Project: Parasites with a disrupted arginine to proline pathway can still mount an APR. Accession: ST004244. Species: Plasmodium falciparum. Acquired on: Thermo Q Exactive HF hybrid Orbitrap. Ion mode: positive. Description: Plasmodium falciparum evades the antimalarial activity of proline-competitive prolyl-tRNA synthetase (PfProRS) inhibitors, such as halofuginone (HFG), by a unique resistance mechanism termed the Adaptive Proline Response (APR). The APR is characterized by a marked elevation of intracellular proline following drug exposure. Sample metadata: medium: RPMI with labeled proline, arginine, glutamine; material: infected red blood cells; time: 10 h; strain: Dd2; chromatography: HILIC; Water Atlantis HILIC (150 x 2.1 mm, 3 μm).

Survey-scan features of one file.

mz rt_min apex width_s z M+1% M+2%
130.086 9.59 1.1e8 4 1 7 -
72.081 9.60 2.0e7 1 - - -
147.113 9.61 1.8e8 1 - - -
72.081 9.61 1.8e7 2 - - -
89.107 9.63 7.5e6 4 - - -
148.116 9.63 1.0e7 2 - - -
72.081 9.64 1.4e7 1 - - -
84.081 9.65 6.7e6 4 - - -
147.113 9.66 6.5e7 2 - - -
72.081 9.66 1.1e7 1 - - -
198.185 9.66 5.4e6 6 - - -
198.185 9.67 5.3e6 1 - - -
72.081 9.68 9.4e6 1 1 5 -
130.086 9.68 8.2e6 1 1 6 -
72.081 9.69 8.8e6 1 1 5 -
130.086 9.69 8.4e6 3 1 6 -
198.185 9.69 5.2e6 2 - - -
72.081 9.71 8.1e6 3 - - -
72.081 9.72 8.5e6 2 1 5 -
147.113 9.75 1.6e7 7 - - -
72.081 9.76 6.7e6 1 - - -
198.185 9.77 5.5e6 5 - - -
72.081 9.77 6.8e6 2 - - -
72.081 9.78 5.8e6 1 - - -
122.071 9.78 5.3e6 1 - - -
72.081 9.80 5.1e6 1 - - -
265.111 9.82 6.4e7 5 1 13 5
122.071 9.82 1.1e7 4 1 7 -
198.185 9.84 5.7e6 3 - - -
186.222 9.85 1.1e7 60 1 13 -
198.185 9.85 5.9e6 9 1 13 -
72.081 9.88 4.5e6 3 - - -
188.176 9.90 7.9e6 9 1 10 1
203.150 9.92 2.0e7 5 1 0 4
198.185 10.01 5.7e6 4 - - -
198.185 10.10 5.7e6 2 1 13 1
198.185 10.17 5.5e6 5 - - -
198.185 10.23 5.7e6 4 1 13 1
198.185 10.27 5.5e6 1 - - -
198.185 10.29 5.4e6 3 - - -
198.185 10.37 5.7e6 3 1 13 -
198.185 10.40 5.4e6 3 - - -
198.185 10.43 5.6e6 2 - - -
196.170 10.53 4.2e6 11 - - -
198.185 10.61 5.9e6 10 - - -
147.168 10.61 4.4e6 2 - - -
258.110 10.62 6.2e6 6 1 9 -
146.165 10.63 9.9e7 2 - - -
129.139 10.64 7.3e6 1 - - -
198.185 10.65 5.8e6 3 - - -
146.165 10.66 1.4e8 2 - - -
129.139 10.67 8.4e6 1 1 8 -
198.185 10.68 5.7e6 2 - - -
146.165 10.69 1.5e8 5 1 8 -
198.185 10.75 5.8e6 4 - - -
146.165 10.75 1.3e8 3 - - -
186.222 10.77 1.2e7 28 - - -
129.139 10.77 6.9e6 2 - - -
146.165 10.81 1.1e8 4 - - -
186.222 10.83 1.2e7 6 1 14 -
146.165 10.86 1.1e8 3 - - -
198.185 10.86 5.8e6 8 - - -
129.139 10.88 5.7e6 3 - - -
146.165 10.91 9.7e7 2 - - -
129.139 10.91 5.9e6 3 - - -
129.139 10.92 5.7e6 2 - - -
146.165 10.94 9.6e7 3 - - -
147.169 10.98 7.0e6 1 - - -
146.165 10.99 9.4e7 3 1 8 -
129.139 11.00 5.7e6 3 - - -
146.165 11.02 8.9e7 1 - - -
146.165 11.04 8.8e7 3 1 8 -
198.185 11.04 5.8e6 6 - - -
129.139 11.07 5.2e6 2 - - -
146.165 11.11 8.9e7 4 - - -
146.165 11.18 8.2e7 1 - - -
186.222 11.18 1.2e7 20 - - -
129.139 11.18 4.8e6 4 - - -
146.165 11.18 8.1e7 4 - - -
129.139 11.22 4.4e6 3 - - -
146.165 11.23 7.3e7 4 - - -
185.077 11.25 8.7e6 1 - - -
206.055 11.25 8.3e6 4 - - -
184.073 11.29 1.8e8 6 - - -
367.139 11.29 9.8e6 9 1 11 2
206.055 11.29 8.8e6 4 1 6 -
198.185 11.29 5.9e6 6 - - -
146.165 11.31 6.8e7 2 1 8 -
185.077 11.31 1.1e7 5 - - -
186.221 11.31 1.1e7 5 - - -
146.165 11.33 7.1e7 4 - - -
198.185 11.34 5.7e6 3 1 1 -
189.160 11.37 3.5e7 2 1 10 -
185.077 11.38 7.4e6 2 - - -
206.055 11.39 6.1e6 2 - - -
189.160 11.39 4.7e7 3 - - -
184.073 11.40 1.3e8 3 - - -
190.163 11.40 4.8e6 5 1 4 -
198.185 11.41 5.8e6 3 - - -
184.073 11.47 8.6e7 5 - - -
